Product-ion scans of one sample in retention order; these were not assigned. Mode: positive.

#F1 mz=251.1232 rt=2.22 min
peaks <- data.frame(mz_values = c(251.123, 105.035, 161.094),
  intensity_values = c(100, 13, 12))

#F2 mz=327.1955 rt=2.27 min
peaks <- data.frame(mz_values = c(327.198, 133.086, 325.154, 295.196, 283.181, 154.055, 263.080, 325.127, 251.074, 177.010, 177.108),
  intensity_values = c(100, 74, 50, 26, 24, 17, 17, 17, 15, 12, 8))

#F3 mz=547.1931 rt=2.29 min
peaks <- data.frame(mz_values = c(337.101, 338.109, 233.078, 353.117, 127.028, 245.159, 223.135, 339.105, 513.219, 188.036, 340.142, 340.389, 529.250, 251.119, 367.109, 369.140, 544.151, 319.220, 545.320, 517.092),
  intensity_values = c(100, 33, 23, 15, 15, 15, 13, 13, 12, 11, 9, 9, 9, 8, 7, 7, 7, 5, 5, 5))

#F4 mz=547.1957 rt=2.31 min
peaks <- data.frame(mz_values = c(337.097, 233.069, 339.119, 338.081, 203.129, 407.041, 388.147, 337.012, 545.200, 366.067, 315.053, 278.093, 545.049, 311.193, 348.050, 401.866, 200.097, 529.119, 387.094, 502.265, 337.047, 382.155),
  intensity_values = c(100, 19, 16, 16, 14, 11, 10, 10, 10, 10, 10, 9, 8, 8, 8, 8, 8, 8, 7, 7, 6, 4))

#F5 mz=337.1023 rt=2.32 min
peaks <- data.frame(mz_values = c(337.100, 212.154, 177.059, 298.965, 324.081, 180.043, 319.295, 153.070, 193.084, 335.398),
  intensity_values = c(100, 6, 5, 5, 3, 3, 3, 2, 2, 2))

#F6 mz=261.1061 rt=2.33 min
peaks <- data.frame(mz_values = c(261.107, 242.169, 219.054, 205.049, 198.151, 244.150, 170.119, 149.043, 143.110),
  intensity_values = c(100, 23, 22, 19, 18, 17, 15, 10, 5))

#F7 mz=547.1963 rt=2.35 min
peaks <- data.frame(mz_values = c(337.105, 233.077, 338.099, 338.075, 210.064, 339.097, 371.227, 427.231, 335.105, 223.066, 199.077, 328.104, 334.084, 246.167, 283.198, 293.149, 229.139, 349.123, 203.120, 255.063, 347.118, 211.153, 264.085, 545.198, 544.162, 237.113, 240.005, 427.160, 331.997, 365.134, 235.270, 437.159, 534.576, 344.225),
  intensity_values = c(100, 39, 26, 25, 14, 12, 12, 10, 10, 9, 9, 9, 9, 9, 8, 8, 8, 8, 7, 7, 7, 6, 6, 6, 6, 6, 6, 5, 5, 4, 4, 4, 3, 2))

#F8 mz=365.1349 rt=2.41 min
peaks <- data.frame(mz_values = c(365.130, 335.103, 253.104, 363.098, 320.010, 280.138, 360.909, 359.888, 255.275),
  intensity_values = c(100, 12, 10, 10, 8, 7, 5, 3, 3))

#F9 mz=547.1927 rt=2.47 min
peaks <- data.frame(mz_values = c(337.104, 337.066, 338.096, 233.074, 412.955, 216.103, 163.091, 162.068, 426.108, 335.169, 339.104, 207.086, 178.055, 271.053, 219.149, 309.131, 387.165, 339.149, 234.076, 315.127, 224.140, 269.088, 355.179, 303.075, 335.060, 355.221, 511.292, 257.126, 252.086, 311.039, 342.106, 365.125, 387.141, 336.960, 413.200, 288.084),
  intensity_values = c(100, 32, 32, 29, 14, 13, 13, 12, 11, 11, 11, 10, 10, 10, 10, 9, 9, 9, 9, 8, 8, 8, 8, 8, 8, 8, 8, 7, 7, 7, 7, 6, 6, 6, 6, 5))

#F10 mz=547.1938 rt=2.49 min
peaks <- data.frame(mz_values = c(337.107, 233.081, 338.091, 233.055, 283.156, 545.228, 235.068, 455.183, 310.078, 347.177, 352.224, 367.141, 440.138, 529.107, 365.065, 322.982, 358.107, 295.113, 311.056, 414.125, 337.029, 506.249, 545.167),
  intensity_values = c(100, 18, 11, 11, 11, 8, 8, 7, 6, 6, 6, 6, 6, 6, 6, 5, 5, 5, 5, 4, 4, 3, 3))

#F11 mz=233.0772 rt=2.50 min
peaks <- data.frame(mz_values = c(233.074, 168.137, 219.448),
  intensity_values = c(100, 12, 6))

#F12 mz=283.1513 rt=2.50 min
peaks <- data.frame(mz_values = c(283.150, 247.236, 159.063, 265.135, 248.243, 153.130, 107.089, 267.147, 101.057, 105.030, 223.100),
  intensity_values = c(100, 43, 26, 22, 21, 20, 19, 18, 10, 7, 5))

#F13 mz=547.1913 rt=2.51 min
peaks <- data.frame(mz_values = c(337.110, 338.106, 337.060, 317.161, 338.014, 181.054, 267.122, 340.145, 234.085, 138.023, 163.069, 145.050, 195.064, 205.093, 360.150, 249.110, 156.131, 232.967, 338.065, 279.091, 493.204, 199.071, 377.118, 189.026),
  intensity_values = c(100, 69, 48, 16, 13, 13, 12, 11, 11, 11, 11, 11, 11, 11, 11, 10, 10, 9, 9, 8, 8, 7, 5, 4))

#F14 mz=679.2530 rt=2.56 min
peaks <- data.frame(mz_values = c(365.136, 337.100, 366.119, 338.093, 677.233, 380.291, 539.266, 339.106, 189.146, 197.049, 391.079, 365.043, 219.061, 340.054, 327.081, 367.151, 677.313, 330.091, 545.192, 271.083, 327.111, 366.061, 485.082, 354.097, 231.067, 507.303, 535.220, 403.103, 425.235, 212.201, 214.110, 337.028, 576.947, 367.026, 471.210),
  intensity_values = c(100, 57, 16, 11, 8, 8, 8, 8, 7, 7, 7, 6, 6, 6, 5, 5, 5, 5, 5, 5, 5, 5, 4, 4, 4, 4, 4, 4, 3, 3, 3, 3, 3, 3, 3))

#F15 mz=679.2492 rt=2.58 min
peaks <- data.frame(mz_values = c(365.136, 337.100, 338.098, 366.145, 337.057, 367.139, 365.079, 299.108, 289.113, 610.242, 149.046, 524.263, 365.035, 197.103, 337.013, 341.160, 351.212, 369.232, 277.095, 458.135, 579.183, 661.384, 198.144, 395.154, 534.146, 433.061, 478.088, 445.201, 488.390, 269.065, 676.362, 645.354, 240.046, 367.311, 379.061, 344.088),
  intensity_values = c(100, 55, 22, 16, 15, 9, 8, 8, 7, 7, 7, 5, 5, 5, 5, 5, 5, 5, 5, 5, 5, 4, 4, 4, 4, 4, 4, 4, 4, 3, 3, 3, 3, 3, 3, 2))

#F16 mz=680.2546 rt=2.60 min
peaks <- data.frame(mz_values = c(337.104, 365.142, 366.141, 338.102, 367.151, 352.136, 233.096, 337.215, 327.123, 362.050, 391.081, 97.031, 345.098, 365.050, 640.006, 243.094, 369.142, 337.159, 367.209, 461.730, 541.166, 621.293, 393.092, 399.132, 297.999, 643.182, 307.190, 337.020, 337.986, 389.229, 369.191, 339.959, 536.078, 146.052, 417.110),
  intensity_values = c(100, 98, 22, 19, 14, 13, 13, 11, 11, 10, 10, 9, 9, 9, 9, 8, 8, 7, 7, 7, 7, 7, 6, 6, 6, 6, 6, 5, 5, 5, 4, 4, 3, 3, 2))

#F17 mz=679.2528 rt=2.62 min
peaks <- data.frame(mz_values = c(365.136, 337.087, 366.140, 423.129, 367.139, 338.084, 386.108, 266.923, 320.085, 338.105, 336.986, 502.296, 289.132, 251.165, 368.153, 677.317, 339.105, 275.112, 339.078, 316.085, 329.095, 505.118, 363.233, 210.870, 540.084, 677.151, 336.810, 537.247, 498.045, 366.073, 597.184, 409.212, 313.120, 175.108, 363.077, 397.187),
  intensity_values = c(100, 39, 29, 10, 9, 7, 7, 7, 7, 7, 6, 6, 6, 6, 6, 6, 5, 5, 5, 5, 5, 5, 5, 4, 4, 4, 4, 4, 4, 4, 4, 4, 4, 3, 3, 3))

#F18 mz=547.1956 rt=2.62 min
peaks <- data.frame(mz_values = c(337.104, 338.110, 337.048, 525.205, 290.724, 258.080, 161.051, 233.070, 336.989, 338.060, 307.116, 291.114, 330.132, 247.018, 499.208, 165.051, 338.025, 167.077, 300.989, 308.145, 390.126, 389.190, 338.317, 337.737, 482.118, 337.290),
  intensity_values = c(100, 35, 23, 9, 8, 7, 6, 6, 6, 6, 6, 5, 5, 5, 5, 4, 4, 4, 4, 4, 3, 3, 3, 2, 2, 2))

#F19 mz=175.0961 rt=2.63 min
peaks <- data.frame(mz_values = c(175.094, 139.070, 157.074, 131.081, 160.989),
  intensity_values = c(100, 19, 16, 13, 10))

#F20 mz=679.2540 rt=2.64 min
peaks <- data.frame(mz_values = c(365.136, 337.093, 366.145, 338.106, 337.038, 366.109, 428.111, 266.096, 507.066, 359.034, 394.113, 679.262, 308.023, 335.186, 365.055, 677.239, 351.169, 368.157, 383.162, 303.093, 249.087, 353.163, 367.111, 499.185, 397.180, 339.125, 365.025, 368.101, 181.048, 235.132, 366.214, 178.078),
  intensity_values = c(100, 29, 15, 12, 8, 6, 6, 5, 5, 5, 5, 5, 5, 4, 4, 4, 4, 4, 4, 4, 4, 4, 4, 4, 3, 3, 2, 2, 2, 2, 2, 2))

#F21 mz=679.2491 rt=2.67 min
peaks <- data.frame(mz_values = c(365.134, 337.099, 366.136, 337.043, 339.105, 338.097, 123.042, 309.087, 310.124, 368.232, 367.154, 204.061, 363.169, 364.157, 172.135, 367.175, 267.116, 317.126, 337.168, 472.165, 381.165, 249.107, 301.120, 399.160, 379.138, 576.170, 537.334, 181.048, 364.987, 323.158, 399.086, 597.224, 351.122, 643.162, 664.176, 401.118),
  intensity_values = c(100, 54, 31, 10, 10, 9, 9, 9, 7, 7, 6, 6, 6, 6, 6, 6, 5, 5, 5, 5, 5, 5, 4, 4, 4, 4, 4, 4, 4, 4, 4, 3, 3, 3, 3, 3))

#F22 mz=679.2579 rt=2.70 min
peaks <- data.frame(mz_values = c(365.137, 337.108, 366.138, 367.124, 337.064, 249.112, 337.033, 365.050, 225.069, 435.152, 400.856, 338.056, 437.091, 467.257, 527.172, 267.111, 369.180, 339.062, 488.054, 195.121, 365.016, 381.136, 187.016, 338.111, 430.978, 404.062, 321.154, 479.096, 350.237, 447.189, 384.060, 338.934, 243.090, 465.162, 497.101, 467.021),
  intensity_values = c(100, 30, 22, 13, 10, 8, 7, 7, 6, 6, 5, 5, 5, 5, 5, 5, 5, 5, 5, 5, 4, 4, 4, 4, 4, 4, 4, 3, 3, 3, 3, 3, 2, 2, 2, 2))

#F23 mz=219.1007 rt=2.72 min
peaks <- data.frame(mz_values = c(174.060, 123.877, 157.049, 129.059, 189.092, 202.078),
  intensity_values = c(100, 76, 68, 64, 54, 25))

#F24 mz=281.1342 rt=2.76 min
peaks <- data.frame(mz_values = c(281.134, 213.185, 169.197, 265.139, 233.047, 219.078, 265.164, 179.064, 115.072, 247.101, 155.093, 215.024, 279.241),
  intensity_values = c(100, 26, 25, 25, 21, 19, 19, 19, 19, 18, 17, 17, 14))

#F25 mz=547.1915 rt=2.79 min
peaks <- data.frame(mz_values = c(337.096, 338.109, 149.059, 337.049, 233.081, 232.079, 291.120, 353.106, 391.931, 415.176, 532.226, 285.144, 219.119, 244.076, 365.136, 432.070, 214.110, 335.073, 305.099, 246.144, 301.068, 268.081, 346.239, 415.231, 235.065, 268.170, 239.124, 238.995, 225.987, 445.165, 544.319, 307.151, 124.025, 299.070, 227.100, 322.127),
  intensity_values = c(100, 18, 16, 12, 10, 10, 10, 10, 9, 9, 9, 9, 9, 9, 9, 8, 8, 7, 7, 7, 7, 7, 7, 7, 7, 7, 6, 6, 6, 6, 6, 5, 5, 5, 5, 5))

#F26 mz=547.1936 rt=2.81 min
peaks <- data.frame(mz_values = c(337.106, 233.074, 338.095, 234.088, 293.146, 545.207, 265.102, 191.060, 99.013, 389.095, 209.052, 187.023, 545.153, 178.057, 246.171, 339.113, 341.178, 187.073, 299.188, 261.104, 303.165, 321.074, 339.156, 385.099, 267.130, 307.146, 291.107, 323.079, 366.131, 294.153, 231.101, 286.159, 241.039, 480.192, 337.040, 351.408),
  intensity_values = c(100, 54, 53, 29, 23, 21, 20, 18, 17, 17, 16, 16, 16, 15, 14, 14, 14, 13, 13, 13, 13, 12, 12, 12, 12, 12, 12, 11, 11, 10, 9, 9, 9, 9, 8, 7))

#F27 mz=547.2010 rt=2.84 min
peaks <- data.frame(mz_values = c(337.110, 338.110, 133.086, 177.108, 545.208, 233.075, 283.171, 327.213, 337.055, 131.081, 323.040, 234.117, 268.054, 239.116, 339.088, 165.044, 307.156, 366.051, 265.150, 336.980, 249.102, 205.112, 339.170, 217.133, 371.222, 215.083, 221.146, 461.134, 221.117, 166.083, 351.101, 398.253, 323.139, 280.166, 310.138, 303.098),
  intensity_values = c(100, 37, 35, 22, 22, 18, 18, 15, 13, 10, 10, 9, 9, 8, 8, 8, 8, 8, 7, 7, 7, 7, 7, 7, 7, 7, 7, 7, 6, 6, 6, 6, 5, 5, 5, 5))

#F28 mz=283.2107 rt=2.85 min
peaks <- data.frame(mz_values = c(283.211, 112.090, 207.100, 225.103, 105.038, 135.081, 139.112, 251.061, 173.126, 224.175, 155.069, 123.043, 113.070, 111.083, 265.157, 181.161, 248.107, 200.000, 266.201, 127.070, 153.128, 267.175, 199.156, 124.078, 145.098, 247.121, 227.209, 123.026, 172.136, 266.150, 113.089, 125.065, 183.099, 221.142, 264.197, 281.227),
  intensity_values = c(100, 32, 9, 8, 7, 7, 6, 6, 6, 5, 5, 5, 5, 4, 4, 4, 4, 4, 4, 4, 4, 4, 4, 4, 3, 3, 3, 3, 3, 3, 3, 3, 3, 2, 2, 1))

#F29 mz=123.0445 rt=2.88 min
peaks <- data.frame(mz_values = c(123.043, 77.044),
  intensity_values = c(100, 19))

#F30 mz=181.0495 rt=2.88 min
peaks <- data.frame(mz_values = c(181.046, 121.128, 109.062, 170.052, 153.032),
  intensity_values = c(100, 11, 10, 9, 5))

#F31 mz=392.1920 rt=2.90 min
peaks <- data.frame(mz_values = c(260.149, 260.109, 160.059, 341.100, 177.086, 237.104, 313.142, 195.104, 173.115, 201.119, 101.063, 361.178, 181.080, 235.134, 207.104, 233.066, 168.040, 263.088, 262.149, 276.994, 361.118, 375.153, 283.003, 305.068, 331.040, 233.022, 172.072, 197.139, 220.094, 358.058, 190.087, 242.134, 360.139, 172.047, 177.987, 284.102),
  intensity_values = c(100, 12, 9, 9, 9, 7, 7, 7, 7, 7, 7, 7, 6, 6, 6, 6, 6, 6, 6, 5, 5, 5, 5, 5, 5, 5, 5, 5, 5, 5, 4, 4, 4, 4, 4, 4))

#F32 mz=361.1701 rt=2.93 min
peaks <- data.frame(mz_values = c(163.076, 118.095, 164.054, 167.059, 199.053, 189.082, 299.079, 151.039, 200.090, 302.118, 99.032, 163.043, 287.160, 323.177, 183.072, 227.139, 237.060, 182.055, 248.086, 324.178, 248.181, 301.129, 175.073, 233.066, 111.043, 221.102, 341.207, 255.086, 265.065, 149.059, 207.112, 223.077, 361.170, 342.163, 293.114, 343.218),
  intensity_values = c(100, 22, 16, 16, 15, 14, 13, 12, 12, 12, 12, 12, 12, 12, 11, 11, 11, 11, 11, 11, 11, 10, 10, 10, 9, 9, 9, 8, 8, 8, 8, 8, 7, 7, 7, 6))

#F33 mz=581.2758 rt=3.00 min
peaks <- data.frame(mz_values = c(267.155, 268.153, 337.101, 267.093, 249.116, 269.157, 579.176, 285.127, 365.198, 501.064, 581.278, 371.225, 353.110, 561.207, 579.140, 85.028, 167.072, 265.142, 337.187, 578.215, 271.098, 339.092, 177.054, 403.159, 344.265, 317.058, 327.100, 567.346, 183.036, 340.107, 399.036, 322.137, 413.199, 545.299, 318.062, 338.000),
  intensity_values = c(100, 18, 12, 11, 7, 7, 6, 5, 4, 4, 4, 4, 4, 4, 4, 3, 3, 3, 3, 3, 3, 3, 3, 3, 3, 2, 2, 2, 2, 2, 2, 2, 2, 2, 2, 2))

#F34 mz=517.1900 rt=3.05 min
peaks <- data.frame(mz_values = c(211.097, 338.111, 365.141, 261.102, 279.159, 326.079, 331.101, 177.065, 231.029, 212.097, 301.105, 371.194, 379.284, 307.156, 91.050, 195.006, 289.085, 407.256, 371.081, 191.067, 192.052, 242.150, 235.089, 265.116, 263.131, 346.195, 333.092, 309.141, 337.105, 353.072, 270.175, 327.037, 247.092, 475.101, 307.139, 372.136),
  intensity_values = c(100, 22, 18, 18, 17, 16, 16, 15, 15, 15, 15, 13, 13, 12, 12, 12, 12, 12, 12, 12, 12, 11, 11, 11, 11, 11, 11, 10, 10, 10, 10, 10, 10, 10, 9, 9))

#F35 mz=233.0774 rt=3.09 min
peaks <- data.frame(mz_values = c(223.003),
  intensity_values = c(100))

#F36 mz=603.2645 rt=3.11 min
peaks <- data.frame(mz_values = c(415.164, 416.169, 227.057, 245.068, 263.079, 365.133, 417.163, 337.107, 265.103, 415.050, 181.051, 601.262, 309.146, 434.184, 291.085, 209.033, 209.093, 261.032, 125.097, 343.099, 279.112, 295.171, 233.005, 433.182, 278.127, 305.119, 255.084, 431.185, 185.074, 294.040, 167.041, 300.150, 306.265, 347.185, 251.163, 328.076),
  intensity_values = c(100, 31, 24, 21, 17, 15, 9, 8, 8, 8, 7, 7, 6, 6, 6, 6, 6, 6, 6, 6, 6, 6, 5, 5, 5, 5, 5, 5, 5, 5, 4, 4, 4, 4, 4, 4))

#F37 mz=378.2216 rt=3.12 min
peaks <- data.frame(mz_values = c(189.111, 190.112, 171.091, 378.221, 263.080, 90.052, 203.106, 248.130, 153.055, 163.072, 125.101, 167.074, 247.029, 248.100, 376.174, 121.065, 150.062, 345.075, 177.037, 179.031, 189.065, 155.052, 185.120, 343.097, 149.052, 305.864, 183.097, 232.919, 227.249),
  intensity_values = c(100, 31, 17, 16, 15, 15, 13, 13, 12, 11, 11, 10, 10, 10, 10, 10, 9, 9, 9, 8, 8, 8, 8, 7, 6, 6, 5, 5, 4))

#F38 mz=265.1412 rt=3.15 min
peaks <- data.frame(mz_values = c(265.139, 249.101, 167.081, 205.045, 205.083, 107.046, 75.107, 137.098, 203.042, 217.096, 171.077, 175.067, 207.077, 243.007, 112.083, 161.026, 246.149, 249.059, 259.017, 159.077, 177.081, 197.113, 218.078, 235.093, 247.149, 99.075, 161.094, 170.073, 247.242, 188.150, 195.055, 187.072, 207.125, 189.081, 231.151, 249.164),
  intensity_values = c(100, 8, 5, 4, 4, 4, 3, 3, 3, 3, 3, 3, 3, 3, 3, 3, 3, 3, 3, 3, 2, 2, 2, 2, 2, 2, 2, 2, 2, 2, 2, 2, 2, 2, 1, 1))

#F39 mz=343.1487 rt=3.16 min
peaks <- data.frame(mz_values = c(163.076, 105.035, 181.038, 163.013, 163.033, 177.097, 95.059, 155.101, 325.078, 175.093, 199.060, 201.018, 291.150, 273.138, 287.118, 215.024, 305.186, 341.163, 125.101, 160.988, 169.033, 164.075, 309.153, 289.133, 325.203, 221.111, 247.262, 233.036, 285.088, 161.136, 323.144, 132.103, 213.127, 317.129, 326.166),
  intensity_values = c(100, 36, 24, 22, 14, 14, 13, 12, 11, 11, 10, 9, 8, 8, 8, 8, 8, 8, 8, 7, 7, 6, 6, 6, 6, 6, 6, 5, 5, 5, 5, 3, 3, 3, 3))

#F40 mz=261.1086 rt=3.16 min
peaks <- data.frame(mz_values = c(261.105, 189.105, 137.060, 245.207, 243.150, 225.149, 245.144, 227.130, 207.139),
  intensity_values = c(100, 15, 14, 12, 11, 8, 8, 7, 6))

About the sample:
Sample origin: Homo sapiens
Instrument: maXis
Study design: Skin swabs from human donor bodies decomposing outdoors at three facilities across seasons were profiled by untargeted LC-MS/MS. The study links metabolite changes during decomposition with microbial communities and aims to support postmortem interval prediction.
Method: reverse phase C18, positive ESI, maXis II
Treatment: decomposition of donor body outdoors
Material: skin swab
Extract: 80% methanol
Clinical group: deceased
Project: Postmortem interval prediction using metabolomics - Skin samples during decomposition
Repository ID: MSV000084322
